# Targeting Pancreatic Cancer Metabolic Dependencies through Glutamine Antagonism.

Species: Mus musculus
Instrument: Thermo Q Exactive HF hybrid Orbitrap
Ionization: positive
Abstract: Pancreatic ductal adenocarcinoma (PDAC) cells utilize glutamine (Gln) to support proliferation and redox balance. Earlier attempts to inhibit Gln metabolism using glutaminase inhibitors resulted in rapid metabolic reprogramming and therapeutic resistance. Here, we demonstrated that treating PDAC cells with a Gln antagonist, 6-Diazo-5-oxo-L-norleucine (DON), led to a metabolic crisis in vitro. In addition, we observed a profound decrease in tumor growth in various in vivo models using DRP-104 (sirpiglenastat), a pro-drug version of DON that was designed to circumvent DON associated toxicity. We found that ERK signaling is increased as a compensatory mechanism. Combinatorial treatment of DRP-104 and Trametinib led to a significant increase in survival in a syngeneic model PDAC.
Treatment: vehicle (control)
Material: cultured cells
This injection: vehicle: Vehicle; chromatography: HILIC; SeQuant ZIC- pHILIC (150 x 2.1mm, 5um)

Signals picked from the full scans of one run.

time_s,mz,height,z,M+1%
8,121.9947,1.2e5,-,-
8,78.0658,5.7e4,-,-
8,487.9890,3.2e4,-,-
9,129.0660,2.2e5,-,-
9,172.1525,2.1e5,-,-
9,87.0923,1.8e5,-,-
9,225.1960,1.7e5,-,-
9,209.1385,1.7e5,-,-
9,234.1849,1.7e5,-,-
9,115.0868,1.4e5,-,-
9,149.0710,1.2e5,-,-
9,136.0869,1.2e5,-,-
9,222.1485,1.2e5,-,-
9,166.0864,1.2e5,-,-
9,151.0866,1.2e5,-,-
9,121.9963,1.1e5,-,-
9,213.1594,1.1e5,-,-
9,180.1383,9.9e4,-,-
9,78.0892,9.8e4,-,-
9,163.1231,9.7e4,-,-
9,78.0667,9.6e4,-,-
9,117.1024,9.6e4,-,-
9,232.1693,9.5e4,-,-
9,143.1181,9.4e4,-,-
9,149.0600,8.5e4,-,-
9,282.1902,8.4e4,-,-
9,122.0204,8.2e4,-,-
9,78.0784,7.8e4,-,-
9,152.0819,7.6e4,-,-
9,97.0401,7.5e4,-,-
9,364.2683,7.5e4,-,-
9,240.2319,7.4e4,-,-
9,133.0762,6.8e4,-,-
9,268.1033,6.8e4,-,-
9,347.2422,6.7e4,-,-
9,127.0504,6.7e4,-,-
9,128.0708,6.0e4,-,-
9,227.1752,5.6e4,-,-
9,283.1749,5.6e4,-,-
9,121.9744,5.5e4,-,-
9,126.1027,5.4e4,-,-
9,150.1124,5.3e4,-,-
9,184.1120,5.2e4,-,-
9,121.9760,5.0e4,-,-
9,172.1333,4.9e4,-,-
9,141.0660,4.9e4,-,-
9,121.9964,4.9e4,-,-
9,120.0809,4.7e4,-,-
9,74.0720,4.7e4,-,-
9,122.0845,4.6e4,-,-
9,83.0862,4.5e4,-,-
9,161.0711,4.5e4,-,-
9,147.0552,4.5e4,-,-
9,137.0652,4.2e4,-,-
9,139.1192,4.1e4,-,-
9,192.1592,4.0e4,-,-
9,138.0663,4.0e4,-,-
9,169.0762,4.0e4,-,-
9,127.0727,4.0e4,-,-
9,122.0602,3.8e4,-,-
9,186.1853,3.7e4,-,-
9,78.0557,3.3e4,-,-
9,219.1953,3.2e4,-,-
9,106.0654,3.1e4,-,-
11,116.0708,1.3e5,-,-
11,137.0458,3.0e4,-,-
13,159.1129,9.4e4,-,-
13,136.0216,5.2e4,-,-
13,84.0450,3.5e4,-,-
15,170.0965,1.7e5,1,8
15,173.0809,3.2e4,-,-
15,303.2157,3.1e4,-,-
16,217.1068,7.7e4,-,-
16,107.0706,7.5e4,-,-
16,102.0553,4.7e4,-,-
16,124.0394,4.3e4,-,-
21,78.0776,3.0e4,-,-
24,139.0501,4.0e4,-,-
31,187.1229,4.7e4,-,-
34,186.2214,4.0e4,-,-
35,103.9557,8.3e4,-,-
38,252.0482,3.8e4,-,-
48,212.0386,3.8e4,-,-
48,121.9964,3.6e4,-,-
51,103.9557,9.4e4,-,-
52,121.9955,3.7e4,-,-
64,121.9924,3.6e4,-,-
66,217.1068,3.8e4,-,-
74,212.1502,4.4e4,-,-
75,145.9854,1.9e5,-,-
76,212.0384,5.1e4,-,-
78,237.9108,7.4e4,-,-
81,103.9557,1.1e5,-,-
83,81.0453,7.0e4,-,-
83,212.0401,4.4e4,-,-
86,193.0948,6.0e4,-,-
86,212.1517,5.2e4,-,-
87,212.0337,8.7e4,-,-
87,252.0484,4.6e4,-,-
89,405.1982,9.4e4,-,-
